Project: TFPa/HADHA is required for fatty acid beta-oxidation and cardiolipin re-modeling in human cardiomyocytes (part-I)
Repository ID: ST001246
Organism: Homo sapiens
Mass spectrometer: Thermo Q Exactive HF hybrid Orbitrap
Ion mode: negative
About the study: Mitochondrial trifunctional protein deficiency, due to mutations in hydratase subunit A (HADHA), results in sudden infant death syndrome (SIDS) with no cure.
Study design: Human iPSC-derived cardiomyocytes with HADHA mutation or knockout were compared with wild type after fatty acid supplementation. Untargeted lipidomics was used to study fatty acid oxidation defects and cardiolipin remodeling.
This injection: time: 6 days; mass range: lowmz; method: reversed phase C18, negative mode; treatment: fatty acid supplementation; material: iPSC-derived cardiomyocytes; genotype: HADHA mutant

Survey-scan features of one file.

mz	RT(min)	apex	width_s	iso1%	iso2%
144.0556	10.03	3.0e5	98	-	-
507.3783	10.03	2.9e5	6	-	-
129.9746	10.03	2.5e5	21	-	-
465.3255	10.03	1.9e5	6	-	-
877.6650	10.03	1.5e5	3	-	-
269.2124	10.03	1.5e5	4	-	-
305.0232	10.03	1.4e5	4	-	-
373.0109	10.03	1.3e5	2	-	-
605.4467	10.03	1.3e5	4	-	-
266.9631	10.03	1.3e5	6	-	-
345.1376	10.03	1.2e5	3	-	-
245.0681	10.03	2.1e5	2	-	-
113.0596	10.03	1.7e5	13	-	-
239.0593	10.03	1.2e5	3	-	-
892.6828	10.03	1.1e5	5	-	-
212.1317	10.04	8.2e5	16	-	-
212.0181	10.05	8.2e5	10	-	-
469.2658	10.05	1.9e5	7	-	-
116.9273	10.06	6.7e5	10	-	-
212.1341	10.06	5.4e5	3	-	-
212.9276	10.06	1.7e5	7	-	-
208.3531	10.06	1.5e5	10	-	-
215.8968	10.06	1.5e5	6	-	-
212.0999	10.06	1.2e5	5	-	-
102.9307	10.08	2.5e5	21	-	-
483.3281	10.08	1.2e5	3	-	-
919.7125	10.08	1.1e5	4	-	-
139.0059	10.09	6.1e5	56	-	-
121.0283	10.09	2.2e5	4	-	-
212.0163	10.10	7.7e5	2	-	-
481.3309	10.12	2.3e5	18	-	-
158.9381	10.13	1.6e5	7	-	-
134.0460	10.13	1.5e5	10	-	-
395.2655	10.13	1.4e5	2	-	-
212.1346	10.14	4.6e5	4	-	-
178.0613	10.14	1.5e5	3	-	-
102.9555	10.15	2.3e5	14	-	-
482.3334	10.15	1.2e5	3	-	-
212.0967	10.15	1.4e5	7	-	-
507.3753	10.16	2.9e5	24	-	-
121.9429	10.16	2.4e5	25	-	-
705.5533	10.16	1.5e5	4	-	-
878.6667	10.16	1.1e5	9	-	-
143.0239	10.16	1.1e5	2	-	-
212.0652	10.17	9.3e5	92	-	-
212.0556	10.17	2.5e5	4	-	-
114.9350	10.19	2.3e5	8	-	-
208.3508	10.19	1.6e5	14	-	-
156.0557	10.19	1.4e5	3	-	-
345.1375	10.19	1.4e5	6	-	-
820.6431	10.20	2.0e5	10	-	-
245.0679	10.21	1.6e5	7	-	-
941.7383	10.21	1.4e5	5	83	-
915.7229	10.21	1.3e5	2	-	-
212.0933	10.21	2.6e5	20	-	-
138.0185	10.21	1.2e5	4	-	-
256.9592	10.22	1.3e5	5	-	-
212.0590	10.23	4.2e5	26	-	-
394.2882	10.23	1.8e5	10	-	-
212.9264	10.24	1.9e5	5	-	-
934.7294	10.24	1.9e5	5	-	-
389.2911	10.24	1.4e5	6	-	-
141.0002	10.25	5.6e5	319	-	-
450.3154	10.25	5.0e5	14	-	-
465.3264	10.25	2.7e5	5	-	-
493.3596	10.25	2.6e5	4	-	-
294.1796	10.25	1.8e5	4	-	-
777.5936	10.25	1.7e5	5	-	-
620.4644	10.25	1.6e5	9	-	-
445.3538	10.25	1.6e5	5	-	-
473.2822	10.25	1.6e5	3	-	-
391.1490	10.25	1.4e5	5	-	-
893.6822	10.25	1.3e5	4	-	-
563.3992	10.25	1.2e5	4	-	-
919.7117	10.25	1.2e5	3	-	-
849.6341	10.25	1.2e5	3	-	-
369.1591	10.25	1.2e5	5	-	-
380.2729	10.25	1.2e5	5	-	-
150.0008	10.27	2.3e5	49	-	-
358.9950	10.27	1.5e5	5	-	-
102.9555	10.27	2.7e5	70	-	-
222.0167	10.27	1.3e5	6	-	-
239.0593	10.27	1.3e5	4	-	-
263.9500	10.28	1.3e5	8	-	-
215.0822	10.29	1.2e5	4	-	-
121.9428	10.32	3.0e5	24	-	-
857.7400	10.32	1.6e5	4	-	-
212.0900	10.36	4.0e5	18	-	-
114.9350	10.36	2.3e5	8	-	-
199.1698	10.36	1.4e5	4	-	-
146.0237	10.36	1.4e5	4	-	-
212.1284	10.36	7.1e5	5	9	-
208.3530	10.36	1.7e5	12	-	-
151.0390	10.37	2.1e5	10	-	-
212.9268	10.37	1.9e5	4	-	-
917.7393	10.37	1.7e5	4	63	-
215.8994	10.37	1.7e5	5	-	-
253.2172	10.37	1.7e5	3	-	-
170.8324	10.37	1.4e5	4	-	-
104.9526	10.37	1.4e5	2	-	-
223.9844	10.37	1.4e5	3	-	-
130.9910	10.37	1.2e5	2	-	-
115.9195	10.38	8.6e5	3	-	-
212.0523	10.38	1.8e5	5	-	-
208.3499	10.38	1.7e5	4	-	-
268.8010	10.38	1.7e5	3	-	-
252.9472	10.38	1.3e5	4	-	-
533.4065	10.38	1.2e5	3	-	-
212.0998	10.38	1.2e5	7	-	-
117.0077	10.38	1.1e5	4	-	-
759.6194	10.38	1.1e5	2	-	-
269.2124	10.38	1.6e5	15	-	-
214.0797	10.39	6.6e5	106	-	-
270.7981	10.39	1.1e5	4	-	-
212.0181	10.40	9.3e5	24	-	-
326.1874	10.40	1.3e5	2	-	-
178.9421	10.41	2.0e5	27	-	-
380.2730	10.43	1.2e5	5	-	-
156.9899	10.43	1.4e5	13	-	-
101.9325	10.44	7.7e5	22	-	-
220.0197	10.44	3.1e5	11	-	-
192.9578	10.44	2.6e5	30	-	-
118.9683	10.44	2.4e5	16	-	-
215.8964	10.44	1.5e5	7	-	-
216.9335	10.44	1.3e5	4	-	-
345.1370	10.45	1.6e5	3	-	-
212.0525	10.45	1.3e5	12	-	-
394.2883	10.46	2.2e5	12	-	-
365.2672	10.46	2.0e5	2	-	-
805.6249	10.46	1.5e5	3	-	-
311.2956	10.46	1.5e5	4	-	-
391.1462	10.46	1.2e5	11	-	-
212.0590	10.46	4.4e5	7	-	-
891.6801	10.46	3.6e5	32	-	-
302.0886	10.46	3.0e5	30	-	-
481.3308	10.46	2.6e5	8	-	-
255.0726	10.46	1.7e5	10	-	-
877.6646	10.46	1.6e5	3	73	-
140.9849	10.46	1.4e5	11	-	-
469.2657	10.46	1.4e5	3	-	-
115.0290	10.46	1.2e5	3	-	-
211.2270	10.47	2.1e5	5	-	-
222.0168	10.47	1.3e5	4	-	-
116.9712	10.49	5.5e5	41	-	-
160.9729	10.49	2.0e5	19	-	-
605.4472	10.50	1.3e5	5	-	-
116.9196	10.51	1.9e5	11	-	-
777.5941	10.51	1.6e5	6	-	-
348.9664	10.52	1.1e5	4	-	-
349.2416	10.52	1.1e5	4	-	-
171.0664	10.53	1.3e5	5	-	-
1001.8084	10.53	1.3e5	4	-	-
211.2304	10.54	1.1e5	3	-	-
306.9556	10.55	1.3e5	2	-	-
266.9632	10.55	1.1e5	3	-	-
157.0109	10.55	1.1e5	3	-	-
395.2653	10.55	1.1e5	8	-	-
243.9530	10.56	4.9e5	30	-	-
141.0521	10.56	3.4e5	28	-	-
819.6409	10.56	3.1e5	24	-	-
933.7272	10.56	2.5e5	13	86	-
892.6828	10.56	2.5e5	7	-	-
128.0341	10.56	1.5e5	3	-	-
919.7118	10.56	1.2e5	2	-	-
1002.8102	10.56	1.1e5	9	-	-
289.0323	10.56	1.1e5	2	-	-
212.0155	10.59	6.0e5	3	-	-
156.9899	10.59	1.6e5	9	-	-
137.0345	10.59	1.1e5	5	-	-
212.1285	10.59	6.4e5	4	15	-
212.0590	10.59	3.7e5	5	-	-
159.9780	10.59	3.1e5	17	-	-
116.9196	10.60	1.7e5	6	-	-
465.3314	10.61	1.3e5	4	-	-
215.8985	10.61	1.4e5	8	-	-
158.9382	10.61	1.4e5	8	-	-
129.9746	10.62	2.6e5	4	-	-
445.3537	10.62	1.1e5	21	-	-
114.9350	10.63	2.4e5	2	-	-
123.0552	10.63	1.2e5	2	-	-
892.6826	10.64	2.5e5	17	-	-
212.0968	10.64	1.4e5	4	-	-
141.0453	10.64	1.2e5	17	-	-
212.0557	10.65	2.7e5	26	-	-
211.2274	10.65	1.9e5	4	-	-
578.4174	10.65	1.3e5	6	-	-
935.7304	10.65	1.2e5	4	-	-
119.9458	10.66	8.0e5	21	-	-
143.9903	10.66	3.6e5	15	-	-
212.9261	10.66	2.1e5	3	-	-
157.9697	10.66	1.8e5	3	-	-
269.2124	10.66	1.7e5	13	-	-
473.2821	10.66	1.5e5	4	-	-
239.0593	10.66	1.5e5	2	-	-
159.9854	10.66	1.4e5	5	-	-
199.1699	10.66	1.4e5	7	-	-
166.9929	10.66	1.2e5	3	-	-
101.9796	10.66	1.1e5	3	-	-
141.0521	10.67	4.3e5	3	-	-
284.9906	10.67	3.5e5	177	-	-
164.0456	10.67	3.1e5	25	-	-
259.1187	10.67	1.5e5	6	-	-
303.1450	10.67	1.2e5	7	-	-
133.0396	10.67	1.1e5	4	-	-
212.0197	10.68	7.5e5	3	7	-
820.6433	10.68	2.2e5	8	-	-
121.0395	10.68	2.0e5	11	-	-
365.2673	10.68	1.8e5	8	-	-
894.7422	10.68	1.7e5	4	-	-
453.2344	10.68	1.6e5	4	-	-
145.0502	10.68	1.6e5	5	-	-
360.1480	10.68	1.3e5	2	-	-
465.3259	10.69	2.8e5	8	-	-
245.0681	10.69	2.5e5	8	-	-
159.0659	10.69	2.1e5	17	-	-
294.1794	10.69	1.9e5	8	-	-
142.0400	10.69	1.9e5	28	-	-
351.2519	10.69	1.5e5	5	-	-
215.0917	10.69	1.3e5	6	-	-
405.2674	10.69	1.3e5	5	-	-
135.0347	10.70	1.8e5	5	-	-
243.1236	10.70	1.4e5	4	-	-
186.0387	10.70	1.3e5	2	-	-
188.9710	10.70	7.6e5	174	-	-
187.0091	10.70	3.1e5	171	-	-
248.9604	10.70	1.5e5	5	-	-
407.2834	10.70	1.4e5	4	-	-
352.2130	10.70	1.3e5	8	-	-
407.1916	10.70	1.3e5	6	-	-
419.2286	10.70	1.1e5	2	-	-
141.0521	10.71	5.1e5	9	-	-
129.9746	10.71	3.4e5	10	-	-
270.9749	10.71	3.2e5	56	-	-
893.7386	10.71	3.1e5	4	-	-
383.1747	10.71	2.6e5	11	-	-
323.2204	10.71	2.5e5	4	-	-
337.2363	10.71	2.2e5	6	-	-
379.1974	10.71	2.1e5	6	-	-
144.0266	10.71	1.9e5	3	-	-
256.9592	10.71	1.9e5	7	-	-
241.1078	10.71	1.7e5	7	-	-
391.1977	10.71	1.7e5	6	-	-
185.0813	10.71	1.7e5	6	-	-
256.0830	10.71	1.6e5	8	-	-
352.9780	10.71	1.6e5	2	-	-
273.1346	10.71	1.5e5	6	-	-
437.2394	10.71	1.4e5	5	-	-
363.2025	10.71	1.3e5	3	-	-
347.1710	10.71	1.2e5	5	-	-
257.2394	10.71	1.2e5	7	-	-
919.7542	10.72	3.6e5	4	71	50
330.9636	10.72	2.7e5	5	-	-
317.1607	10.72	1.7e5	3	-	-
449.2396	10.72	1.6e5	3	-	-
313.1915	10.72	1.5e5	2	-	-
395.1922	10.72	1.3e5	3	-	-
285.2708	10.72	1.3e5	3	-	-
893.6850	10.72	1.3e5	2	-	-
391.1504	10.72	1.2e5	9	-	-
340.2110	10.72	1.1e5	3	-	-
895.7390	10.72	1.1e5	4	-	-
142.0192	10.73	7.5e5	147	-	-
114.9350	10.73	3.0e5	5	-	-
394.2883	10.73	2.1e5	14	-	-
172.9572	10.73	1.4e5	4	-	-
185.0462	10.73	1.4e5	3	-	-
403.1975	10.73	1.2e5	5	-	-
141.0224	10.73	1.1e5	3	-	-
341.1277	10.73	1.8e5	10	-	-
129.0546	10.73	1.4e5	6	-	-
212.1304	10.74	8.0e5	18	8	-
619.4622	10.74	3.4e5	24	-	-
174.9546	10.74	2.3e5	10	-	-
255.0726	10.74	2.3e5	7	-	-
391.3184	10.74	2.0e5	3	-	-
508.3754	10.74	1.9e5	3	-	-
215.8964	10.74	1.6e5	10	-	-
391.4341	10.74	1.4e5	8	-	-
197.0479	10.74	1.2e5	8	-	-
305.1606	10.74	1.2e5	8	-	-
218.0060	10.75	2.2e5	167	-	-
333.1556	10.75	2.0e5	10	-	-
114.9350	10.76	2.0e5	2	-	-
134.0460	10.76	2.2e5	7	-	-
620.4643	10.77	1.5e5	6	-	-
208.3533	10.77	1.4e5	11	-	-
391.4285	10.77	1.2e5	15	-	-
145.0507	10.78	1.6e5	2	-	-
299.0062	10.78	2.3e5	90	-	-
212.9280	10.78	1.3e5	2	-	-
171.0663	10.78	1.2e5	6	-	-
243.9530	10.80	5.2e5	15	-	-
122.0348	10.81	1.9e5	5	-	-
118.9683	10.81	1.8e5	8	-	-
605.4466	10.81	1.2e5	2	-	-
705.5529	10.82	1.8e5	4	-	-
877.6646	10.82	1.2e5	5	-	-
334.9504	10.83	1.3e5	2	-	-
150.0008	10.84	2.6e5	4	-	-
316.9842	10.84	1.3e5	2	-	-
1001.8077	10.84	1.2e5	3	-	-
778.5957	10.84	1.1e5	8	-	-
274.1815	10.84	1.1e5	7	-	-
141.0223	10.84	1.3e5	11	-	-
227.0923	10.84	1.1e5	3	-	-
216.9334	10.85	1.3e5	2	-	-
114.9350	10.86	2.1e5	8	-	-
144.0267	10.86	1.9e5	9	-	-
136.0505	10.86	1.3e5	2	-	-
146.0236	10.86	1.2e5	4	-	-
201.0249	10.87	5.5e5	267	-	-
211.2292	10.87	1.9e5	9	-	-
391.3181	10.87	1.2e5	4	-	-
117.0077	10.87	1.1e5	5	-	-
220.9598	10.88	1.9e5	60	-	-
212.1008	10.88	1.1e5	3	-	-
212.1336	10.90	6.5e5	2	-	-
157.0860	10.91	1.4e5	3	-	-
143.0702	10.91	1.3e5	6	-	-
141.0521	10.92	3.6e5	3	-	-
212.0557	10.92	2.3e5	11	-	-
212.0967	10.92	1.3e5	5	-	-
118.0286	10.93	1.1e5	3	-	-
273.9786	10.94	1.8e5	4	-	-
114.9350	10.94	1.7e5	4	-	-
145.0505	10.94	1.1e5	5	-	-
345.1374	10.95	1.3e5	3	-	-
212.0840	10.95	9.2e5	111	-	-
215.8987	10.95	1.5e5	5	-	-
212.9255	10.97	1.9e5	3	-	-
305.0230	10.97	1.5e5	4	-	-
158.9380	10.98	1.4e5	8	-	-
395.2654	10.98	1.2e5	4	-	-
220.0197	10.99	1.9e5	13	-	-
469.2654	11.00	1.5e5	2	-	-
114.9350	11.00	2.0e5	5	-	-
481.3307	11.00	1.6e5	5	-	-
115.0752	11.01	1.6e5	6	-	-
101.9325	11.02	7.1e5	21	-	-
212.1339	11.03	5.0e5	1	11	-
267.2329	11.04	1.3e5	5	-	-
128.0341	11.04	1.3e5	3	-	-
240.9783	11.04	1.2e5	3	-	-
142.0191	11.05	7.5e5	20	-	-
493.3597	11.05	1.8e5	3	-	-
333.1554	11.05	1.6e5	3	-	-
241.1079	11.05	1.6e5	3	-	-
208.3530	11.05	1.5e5	15	-	-
215.8971	11.05	1.5e5	11	-	-
285.2705	11.05	1.4e5	8	-	-
141.0521	11.05	3.8e5	4	-	-
933.7277	11.05	2.8e5	20	-	-
213.0896	11.05	2.7e5	3	-	-
389.2909	11.05	2.0e5	9	-	-
777.5934	11.05	1.6e5	6	-	-
142.0399	11.05	1.5e5	10	-	-
212.9269	11.06	1.9e5	4	-	-
240.1058	11.06	1.3e5	13	-	-
166.9928	11.06	1.3e5	4	-	-
118.0034	11.07	1.4e5	2	-	-
445.3539	11.07	1.1e5	7	-	-
212.0176	11.08	8.0e5	12	-	-
294.1794	11.08	1.7e5	6	-	-
117.0076	11.08	1.6e5	4	-	-
211.2262	11.08	1.2e5	3	-	-
303.1448	11.08	1.1e5	5	-	-
101.9795	11.08	1.1e5	3	-	-
331.2674	11.09	5.5e5	54	-	-
236.9712	11.09	3.7e5	167	-	-
129.9746	11.09	3.4e5	23	-	-
577.4147	11.09	2.7e5	9	-	-
465.3259	11.09	2.4e5	8	22	-
144.0266	11.09	2.0e5	8	-	-
820.6433	11.09	1.9e5	7	30	-
921.7699	11.09	1.8e5	3	66	66
391.3185	11.09	1.7e5	5	-	-
253.2171	11.09	1.5e5	7	-	-
379.1974	11.09	1.4e5	4	-	-
892.6829	11.09	1.4e5	5	-	-
508.3760	11.09	1.3e5	5	-	-
873.7061	11.09	1.3e5	6	-	-
672.4159	11.09	1.3e5	2	-	-
123.0552	11.09	1.3e5	4	-	-
394.2881	11.10	2.2e5	3	-	-
258.2518	11.10	2.1e5	10	-	-
134.0460	11.10	2.1e5	6	-	-
337.2362	11.10	1.6e5	5	-	-
341.1276	11.10	1.6e5	6	-	-
330.9635	11.10	1.5e5	4	-	-
187.0967	11.10	1.3e5	3	-	-
352.2127	11.10	1.2e5	5	-	-
221.1543	11.10	1.1e5	5	-	-
132.0555	11.10	2.6e5	55	-	-
114.9350	11.10	2.3e5	2	-	-
159.9853	11.10	1.4e5	6	-	-
403.3067	11.11	1.4e5	14	-	-
620.4641	11.11	1.4e5	5	-	-
143.0702	11.11	1.3e5	4	-	-
1115.8928	11.11	1.1e5	7	-	-
934.7292	11.12	2.2e5	13	-	-
